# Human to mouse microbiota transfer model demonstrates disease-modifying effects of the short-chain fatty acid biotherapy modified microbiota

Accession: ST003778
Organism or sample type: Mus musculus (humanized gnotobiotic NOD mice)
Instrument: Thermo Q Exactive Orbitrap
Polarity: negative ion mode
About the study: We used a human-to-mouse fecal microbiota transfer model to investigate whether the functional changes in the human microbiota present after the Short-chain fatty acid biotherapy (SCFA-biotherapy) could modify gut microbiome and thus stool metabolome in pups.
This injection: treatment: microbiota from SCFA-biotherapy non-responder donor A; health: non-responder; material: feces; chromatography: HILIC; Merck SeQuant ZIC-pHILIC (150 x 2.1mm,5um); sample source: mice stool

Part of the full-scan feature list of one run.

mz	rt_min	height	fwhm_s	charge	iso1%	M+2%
106.0409	3.04	4.4e6	5	-	-	-
461.7508	3.04	3.5e6	18	2	55	-
865.5011	3.07	4.6e6	15	1	61	26
494.3386	3.07	3.7e6	16	-	-	-
666.0592	3.07	2.5e6	16	1	50	16
479.3196	3.10	8.0e6	16	1	34	-
461.2491	3.10	7.4e6	17	1	26	-
493.3352	3.12	1.1e7	16	-	-	-
475.2883	3.12	3.9e6	16	1	38	-
574.4514	3.12	2.9e6	17	-	-	-
465.3038	3.13	1.0e8	16	1	33	6
477.3038	3.13	1.2e7	17	1	34	-
491.3193	3.13	5.9e6	13	1	34	-
527.3042	3.13	3.3e6	17	-	-	-
507.3135	3.15	6.1e6	22	1	39	-
509.3285	3.16	3.4e6	15	-	-	-
365.3421	3.18	2.7e6	15	-	-	-
482.3017	3.19	7.7e6	25	-	-	-
552.3363	3.19	3.9e6	18	1	49	-
481.2984	3.24	2.6e7	35	-	-	-
421.2261	3.24	3.5e6	10	-	-	-
281.2999	3.24	2.7e6	6	-	-	-
523.3059	3.25	3.2e6	13	-	-	-
479.2833	3.25	2.5e6	10	-	-	-
524.2316	3.27	4.8e6	26	-	-	-
337.3111	3.27	4.7e6	25	-	-	-
495.3101	3.27	3.8e6	35	1	39	-
157.1233	3.27	2.6e6	7	-	-	-
309.2799	3.29	2.7e7	34	1	24	-
307.2646	3.29	2.2e7	36	-	-	-
325.1839	3.29	3.8e6	21	-	-	-
339.3265	3.29	2.8e6	12	-	-	-
311.2955	3.30	7.5e6	30	-	-	-
480.2422	3.32	4.4e6	15	-	-	-
333.2801	3.32	2.5e6	8	-	-	-
283.2645	3.33	2.3e8	54	1	21	3
281.1970	3.33	8.1e6	10	-	-	-
270.2520	3.33	7.2e6	17	-	-	-
308.2676	3.33	6.2e6	25	-	-	-
497.2912	3.33	5.3e6	24	-	-	-
447.3470	3.33	3.6e6	15	-	-	-
509.2881	3.35	1.1e7	25	-	-	-
507.2753	3.35	2.7e6	10	-	-	-
327.2328	3.36	1.4e8	37	1	26	-
329.2488	3.36	4.7e7	33	1	25	-
331.2644	3.36	1.8e7	36	1	33	-
281.2484	3.38	1.3e9	53	-	-	-
303.2328	3.38	1.1e8	35	-	-	-
305.2486	3.38	7.1e7	36	-	-	-
311.1687	3.38	4.3e6	26	-	-	-
494.2969	3.38	4.1e6	14	-	-	-
470.2599	3.38	4.1e6	26	-	-	-
482.2596	3.38	3.0e6	16	-	-	-
265.2169	3.38	2.9e6	36	-	-	-
483.2730	3.39	6.8e6	16	-	-	-
295.2640	3.39	5.0e6	35	-	-	-
247.1356	3.39	4.6e6	29	-	-	-
279.2584	3.41	1.0e7	24	-	-	-
281.1900	3.41	7.8e6	9	-	-	-
187.0974	3.41	7.5e6	28	-	-	-
635.5229	3.41	6.9e6	17	-	-	-
565.5184	3.41	4.2e6	13	-	-	-
277.2014	3.41	4.2e6	10	-	-	-
297.2796	3.41	3.8e6	25	-	-	-
509.3246	3.41	3.0e6	8	-	-	-
355.2856	3.41	2.9e6	5	-	-	-
282.2517	3.42	2.7e8	53	-	-	-
301.2172	3.42	4.4e7	25	-	-	-
304.2361	3.42	2.6e7	25	-	-	-
267.2329	3.42	2.2e7	24	-	-	-
279.2008	3.42	1.7e7	25	-	-	-
559.4722	3.42	1.7e7	15	1	34	-
493.2934	3.42	1.2e7	38	-	-	-
281.2159	3.42	9.7e6	31	-	-	-
281.2742	3.42	6.8e6	17	-	-	-
255.2048	3.42	6.4e6	25	-	-	-
265.1478	3.42	5.4e6	14	-	-	-
536.4753	3.42	3.3e6	21	-	-	-
227.1284	3.42	3.3e6	14	-	-	-
634.5121	3.42	3.3e6	18	-	-	-
563.5028	3.44	1.0e7	18	-	-	-
353.2693	3.44	5.5e6	66	-	-	-
523.4721	3.44	3.8e6	10	-	-	-
343.2277	3.44	3.7e6	16	-	-	-
279.2327	3.45	2.0e9	50	1	20	-
211.1339	3.45	9.1e6	22	-	-	-
537.4873	3.45	8.4e6	19	-	-	-
309.2224	3.45	4.8e6	29	-	-	-
281.2069	3.45	4.7e6	19	-	-	-
254.2206	3.47	1.4e7	22	-	-	-
302.2207	3.47	1.1e7	20	-	-	-
322.1166	3.47	8.5e6	15	-	-	-
285.2433	3.47	6.3e6	14	-	-	-
633.5082	3.47	6.2e6	28	-	-	-
467.2763	3.47	5.6e6	21	-	-	-
493.3317	3.47	4.8e6	19	-	-	-
268.2363	3.47	3.6e6	31	-	-	-
637.5379	3.47	3.4e6	15	-	-	-
561.4879	3.48	2.0e7	19	1	46	-
535.4721	3.48	1.1e7	16	-	-	-
453.2617	3.48	6.0e6	19	-	-	-
298.2467	3.48	5.8e6	25	-	-	-
329.1063	3.48	4.2e6	10	-	-	-
568.3009	3.48	4.0e6	29	-	-	-
251.2014	3.48	3.6e6	13	-	-	-
255.2327	3.50	8.7e8	37	1	18	2
277.2172	3.50	1.9e8	31	1	21	-
269.2486	3.50	2.9e7	43	-	-	-
295.2277	3.50	2.0e7	20	-	-	-
306.2518	3.50	1.9e7	32	-	-	-
279.2648	3.50	1.7e7	29	-	-	-
281.2807	3.50	1.1e7	34	-	-	-
485.1774	3.50	6.2e6	18	-	-	-
275.2012	3.50	4.2e6	15	-	-	-
239.2015	3.50	3.5e6	16	-	-	-
241.2171	3.51	3.0e8	25	1	20	-
253.2172	3.51	7.0e7	24	-	-	-
279.1818	3.51	1.3e7	8	-	-	-
279.2933	3.51	1.0e7	6	-	-	-
281.1973	3.51	7.4e6	7	-	-	-
279.2740	3.51	7.2e6	9	-	-	-
227.2015	3.53	6.3e7	18	1	16	-
269.1489	3.53	4.6e6	8	-	-	-
564.5063	3.53	3.8e6	25	-	-	-
269.2118	3.53	3.3e6	11	-	-	-
293.2119	3.54	1.2e7	19	-	-	-
213.1859	3.54	8.5e6	15	-	-	-
421.2257	3.54	3.3e6	5	-	-	-
225.1857	3.54	3.3e6	12	-	-	-
510.2905	3.56	5.3e6	34	-	-	-
299.2590	3.57	4.9e7	23	1	20	-
469.2569	3.57	1.1e7	34	-	-	-
302.5990	3.57	1.1e7	15	-	-	-
293.1761	3.57	7.1e6	18	-	-	-
501.1726	3.57	5.6e6	19	-	-	-
521.4567	3.57	3.2e6	14	-	-	-
297.2432	3.59	3.7e7	19	-	-	-
271.2279	3.59	9.9e6	17	1	25	-
226.1120	3.59	8.1e6	19	-	-	-
243.2234	3.59	5.6e6	21	-	-	-
296.2315	3.59	4.8e6	23	-	-	-
481.2608	3.59	3.4e6	17	-	-	-
261.1784	3.59	3.1e6	6	-	-	-
636.5262	3.59	2.7e6	6	-	-	-
289.1279	3.60	5.1e7	24	2	30	-
199.1701	3.60	2.1e7	14	-	-	-
426.1946	3.60	2.9e6	5	-	-	-
268.1404	3.60	2.6e6	8	-	-	-
412.1794	3.63	6.1e6	33	-	-	-
281.2743	3.63	4.3e6	13	-	-	-
343.2278	3.63	3.6e6	23	-	-	-
579.2622	3.65	7.3e6	23	1	36	-
513.2878	3.65	2.8e6	6	-	-	-
311.2225	3.66	7.0e6	52	-	-	-
488.2754	3.66	3.7e6	11	-	-	-
281.2069	3.66	3.6e6	15	-	-	-
309.2069	3.66	3.5e6	20	-	-	-
249.1492	3.66	2.9e6	9	-	-	-
484.3152	3.68	1.0e7	53	-	-	-
553.3195	3.68	5.4e6	24	-	-	-
323.6260	3.68	4.6e6	10	-	-	-
486.2234	3.68	3.0e6	24	-	-	-
311.1860	3.68	2.7e6	20	-	-	-
281.1305	3.69	4.0e7	23	2	44	-
313.2383	3.71	1.8e7	16	1	24	-
524.2988	3.71	6.9e6	24	-	-	-
320.2280	3.71	3.8e6	28	-	-	-
563.2673	3.72	3.9e6	16	-	-	-
235.1703	3.72	2.8e6	31	-	-	-
529.2826	3.74	3.0e6	20	-	-	-
255.6345	3.74	2.9e6	20	-	-	-
323.1242	3.75	1.1e7	21	-	-	-
496.2695	3.77	4.7e6	36	-	-	-
467.3066	3.77	2.9e6	52	-	-	-
320.7294	3.77	2.7e6	13	-	-	-
483.3119	3.78	3.0e7	59	-	-	-
279.1815	3.78	8.0e6	5	-	-	-
255.1331	3.78	7.8e6	17	-	-	-
281.1969	3.78	5.0e6	7	-	-	-
226.6137	3.78	2.7e6	12	-	-	-
315.2539	3.80	8.9e6	14	-	-	-
554.3183	3.80	3.1e6	29	-	-	-
297.2798	3.80	2.8e6	40	-	-	-
485.3266	3.81	2.2e7	61	-	-	-
322.2436	3.81	5.0e6	18	-	-	-
531.2993	3.83	7.6e6	25	1	39	-
171.1389	3.83	3.1e6	13	-	-	-
247.1624	3.83	2.9e6	14	-	-	-
157.1232	3.84	1.8e7	13	-	-	-
479.3200	3.86	3.0e6	19	-	-	-
482.2537	3.87	5.4e6	30	-	-	-
498.2902	3.87	3.6e6	34	-	-	-
359.1893	3.87	3.1e6	17	-	-	-
283.1916	3.87	2.9e6	7	-	-	-
462.2983	3.89	3.8e6	33	-	-	-
275.1487	3.89	2.7e6	32	-	-	-
471.3472	3.90	6.8e6	71	-	-	-
475.3425	3.90	2.6e6	13	-	-	-
486.3303	3.92	8.4e6	61	-	-	-
179.0912	3.92	4.1e6	19	-	-	-
447.3472	3.93	3.5e6	26	-	-	-
433.3315	3.93	3.1e6	47	-	-	-
533.2985	3.95	2.8e6	25	-	-	-
557.3285	3.96	4.4e6	34	-	-	-
515.3007	3.96	4.3e6	22	-	-	-
395.1641	3.96	2.9e6	13	-	-	-
436.2827	3.98	4.9e6	51	-	-	-
291.6372	3.98	3.3e6	28	-	-	-
297.1128	3.98	3.3e6	29	-	-	-
584.3560	4.01	4.7e6	57	-	-	-
199.1339	4.01	4.1e6	32	-	-	-
580.3252	4.01	3.7e6	47	1	52	-
566.2862	4.03	4.4e6	29	-	-	-
267.1331	4.03	4.1e6	6	-	-	-
155.1076	4.03	3.5e6	23	-	-	-
255.1603	4.03	2.8e6	36	-	-	-
581.2788	4.04	1.1e7	55	1	41	-
287.2225	4.04	3.6e6	13	-	-	-
582.3409	4.04	3.3e6	27	-	-	-
143.1076	4.04	2.7e6	25	-	-	-
476.2776	4.06	3.7e6	36	-	-	-
464.3138	4.06	3.0e6	61	-	-	-
282.1383	4.07	1.1e8	52	2	34	-
565.2834	4.07	1.2e7	54	-	-	-
279.2830	4.07	9.6e6	9	-	-	-
279.1733	4.07	7.0e6	10	-	-	-
281.3001	4.07	6.6e6	9	-	-	-
281.2068	4.07	3.9e6	17	-	-	-
255.2775	4.07	3.8e6	11	-	-	-
256.1405	4.07	3.4e6	16	-	-	-
290.1358	4.09	1.1e8	53	2	35	-
279.2585	4.09	5.2e6	21	-	-	-
478.2931	4.12	5.7e6	49	-	-	-
447.3479	4.12	3.6e6	11	-	-	-
331.2483	4.12	3.5e6	11	-	-	-
265.2170	4.12	2.8e6	17	-	-	-
279.2745	4.13	4.2e6	21	-	-	-
339.1559	4.16	1.4e7	36	-	-	-
556.3256	4.16	1.2e7	49	-	-	-
583.2840	4.16	2.9e6	53	-	-	-
424.2468	4.18	6.8e6	34	1	22	-
403.2699	4.18	5.9e6	15	-	-	-
219.1752	4.18	3.4e6	47	-	-	-
458.3716	4.19	7.1e6	54	-	-	-
279.1808	4.19	6.4e6	11	-	-	-
480.3090	4.19	5.6e6	55	-	-	-
281.1913	4.19	3.6e6	8	-	-	-
281.2904	4.19	2.7e6	11	-	-	-
439.2658	4.21	9.6e6	42	-	-	-
323.6261	4.24	3.5e6	19	-	-	-
340.1593	4.24	3.1e6	42	-	-	-
452.2780	4.25	2.4e7	47	-	-	-
279.2931	4.25	4.6e6	9	-	-	-
471.3112	4.25	3.4e6	36	-	-	-
649.3451	4.27	3.6e6	22	-	-	-
532.3016	4.31	2.6e6	29	-	-	-
250.1557	4.33	3.7e6	11	-	-	-
490.3610	4.36	2.7e6	12	-	-	-
487.3066	4.37	3.9e6	39	-	-	-
457.3682	4.39	1.9e7	58	-	-	-
281.2807	4.42	3.3e6	11	-	-	-
591.3172	4.45	3.7e6	23	-	-	-
473.3627	4.46	1.2e7	43	-	-	-
279.2587	4.46	3.0e6	9	-	-	-
294.1480	4.48	6.4e6	24	2	40	-
295.6573	4.48	4.9e6	20	-	-	-
589.3019	4.48	4.0e6	27	-	-	-
241.0869	4.48	3.6e6	23	-	-	-
512.2686	4.49	6.9e6	53	1	42	-
520.3312	4.51	2.7e6	19	-	-	-
406.2675	4.52	2.9e6	30	-	-	-
440.2679	4.52	2.5e6	44	-	-	-
263.1302	4.55	5.6e6	42	-	-	-
504.3402	4.55	4.2e6	33	-	-	-
489.3563	4.57	7.2e6	21	-	-	-
453.2823	4.57	5.9e6	43	-	-	-
474.3665	4.57	4.4e6	43	-	-	-
438.2622	4.58	3.9e7	42	-	-	-
487.3420	4.58	3.3e7	42	1	37	-
405.2647	4.58	9.6e6	19	-	-	-
295.1554	4.58	9.2e6	29	-	-	-
323.6261	4.58	3.1e6	5	-	-	-
503.3357	4.60	1.1e7	56	-	-	-
251.0562	4.60	2.7e6	9	-	-	-
514.2838	4.61	1.0e8	44	1	34	9
115.0763	4.61	2.5e6	7	-	-	-
241.1340	4.63	4.4e6	13	-	-	-
289.1116	4.63	4.1e6	7	-	-	-
174.9858	4.63	4.0e6	5	-	-	-
113.9888	4.63	3.5e6	5	-	-	-
391.2860	4.64	4.7e6	32	-	-	-
317.6404	4.66	4.9e6	6	-	-	-
519.3261	4.66	4.1e6	52	-	-	-
367.2127	4.66	3.3e6	8	-	-	-
512.3334	4.66	2.9e6	17	-	-	-
249.1496	4.67	2.4e8	11	2	30	-
407.2799	4.67	1.6e8	11	1	29	5
499.3063	4.67	4.8e7	34	1	35	-
343.2123	4.67	3.7e7	5	1	23	-
530.2793	4.67	1.2e7	7	-	-	-
409.2222	4.67	6.6e6	10	1	37	-
427.2334	4.67	6.6e6	5	1	35	-
329.2319	4.67	5.1e6	22	-	-	-
187.0887	4.67	4.3e6	11	-	-	-
389.1638	4.67	4.0e6	7	-	-	-
387.2388	4.67	3.7e6	10	-	-	-
300.1402	4.67	3.7e6	6	-	-	-
267.1333	4.67	3.5e6	24	-	-	-
383.2076	4.67	3.0e6	6	-	-	-
244.6058	4.67	2.9e6	6	-	-	-
461.2919	4.67	2.9e6	6	-	-	-
565.3231	4.67	2.8e6	5	-	-	-
347.2435	4.67	2.8e6	7	-	-	-
401.2170	4.67	2.8e6	5	-	-	-
373.1683	4.67	2.7e6	9	-	-	-
540.2547	4.67	2.5e6	5	-	-	-
283.1461	4.69	7.4e8	7	2	35	-
257.1471	4.69	2.5e8	5	2	32	-
250.1574	4.69	1.9e8	5	2	29	-
567.2992	4.69	1.0e8	7	1	34	9
501.3216	4.69	7.9e7	13	1	33	-
305.1247	4.69	3.6e7	6	2	30	-
258.1546	4.69	3.3e7	6	2	34	-
243.1148	4.69	2.5e7	7	2	32	-
291.1442	4.69	2.5e7	7	2	44	-
196.0938	4.69	2.4e7	5	2	15	-
210.1261	4.69	2.4e7	5	2	23	-
235.1175	4.69	2.2e7	5	2	30	-
377.1966	4.69	2.0e7	10	1	29	-
234.1096	4.69	1.5e7	5	2	21	-
423.2747	4.69	1.4e7	7	1	30	-
393.1948	4.69	1.3e7	6	1	20	-
516.3059	4.69	1.2e7	5	-	-	-
345.2285	4.69	1.1e7	5	1	30	-
297.6161	4.69	1.0e7	7	-	-	-
637.3082	4.69	1.0e7	6	1	42	-
204.0912	4.69	8.8e6	5	2	22	-
172.1107	4.69	8.6e6	5	-	-	-
421.2592	4.69	8.1e6	6	1	31	-
273.1353	4.69	8.0e6	5	-	-	-
194.0782	4.69	8.0e6	5	-	-	-
409.1915	4.69	7.4e6	5	-	-	-
195.0856	4.69	7.3e6	5	-	-	-
359.2071	4.69	7.0e6	5	1	31	-
235.1520	4.69	6.7e6	5	2	27	-
264.1386	4.69	5.7e6	8	2	33	-
265.1448	4.69	5.3e6	5	-	-	-
391.1797	4.69	4.8e6	5	-	-	-
327.2171	4.69	4.3e6	11	-	-	-
256.1396	4.69	3.7e6	5	-	-	-
411.2383	4.69	3.5e6	13	-	-	-
203.0836	4.69	3.4e6	4	-	-	-
362.2269	4.69	3.4e6	5	-	-	-
186.0807	4.69	3.4e6	13	-	-	-
385.2230	4.69	3.3e6	9	-	-	-
304.1174	4.69	3.3e6	8	-	-	-
164.1130	4.69	3.2e6	5	-	-	-
271.1287	4.69	3.1e6	4	-	-	-
485.2216	4.69	2.8e6	6	-	-	-
273.1706	4.69	2.8e6	4	-	-	-
301.2021	4.69	2.8e6	5	-	-	-
288.6198	4.69	2.7e6	6	-	-	-
150.0973	4.69	2.6e6	5	-	-	-
490.2168	4.69	2.5e6	7	-	-	-
242.1071	4.70	2.1e7	5	2	29	-
295.6090	4.70	1.9e7	6	2	39	-
298.1332	4.70	7.2e6	9	2	55	-
242.1418	4.70	4.6e6	5	-	-	-
487.2362	4.70	4.6e6	7	-	-	-
471.2414	4.70	4.3e6	6	-	-	-
547.2768	4.70	3.1e6	5	-	-	-
263.6304	4.70	2.9e6	8	-	-	-
407.1755	4.70	2.6e6	11	-	-	-
515.2911	4.81	2.6e7	14	-	-	-
516.3022	4.87	4.7e6	10	-	-	-
235.6191	4.90	4.0e6	5	-	-	-
357.1672	4.90	2.8e6	28	-	-	-
563.3213	4.90	2.7e6	11	-	-	-
250.1575	4.91	1.1e8	7	2	35	-
253.1080	4.91	1.5e7	13	1	12	-
365.2329	4.91	5.3e6	8	1	24	-
243.1709	4.91	3.6e6	9	-	-	-
306.1240	4.91	3.4e6	7	-	-	-
245.5647	4.91	2.7e6	14	-	-	-
407.2800	4.93	2.4e8	8	1	28	4
305.1248	4.93	2.8e7	7	2	33	-
242.1071	4.93	1.7e7	8	2	37	-
210.1262	4.93	1.1e7	8	2	27	-
255.1240	4.93	6.3e6	9	-	-	-
239.1290	4.93	6.0e6	8	-	-	-
528.2633	4.93	5.4e6	8	-	-	-
375.1811	4.93	4.5e6	11	1	38	-
330.2033	4.93	3.0e6	6	-	-	-
238.1078	4.93	3.0e6	8	-	-	-
237.1131	4.93	2.5e6	5	-	-	-
272.1362	4.93	2.5e6	6	-	-	-
258.1549	4.94	5.8e7	8	2	34	-
243.1149	4.94	5.4e7	9	2	27	-
343.2124	4.94	4.1e7	5	1	19	-
377.1967	4.94	3.6e7	6	1	29	-
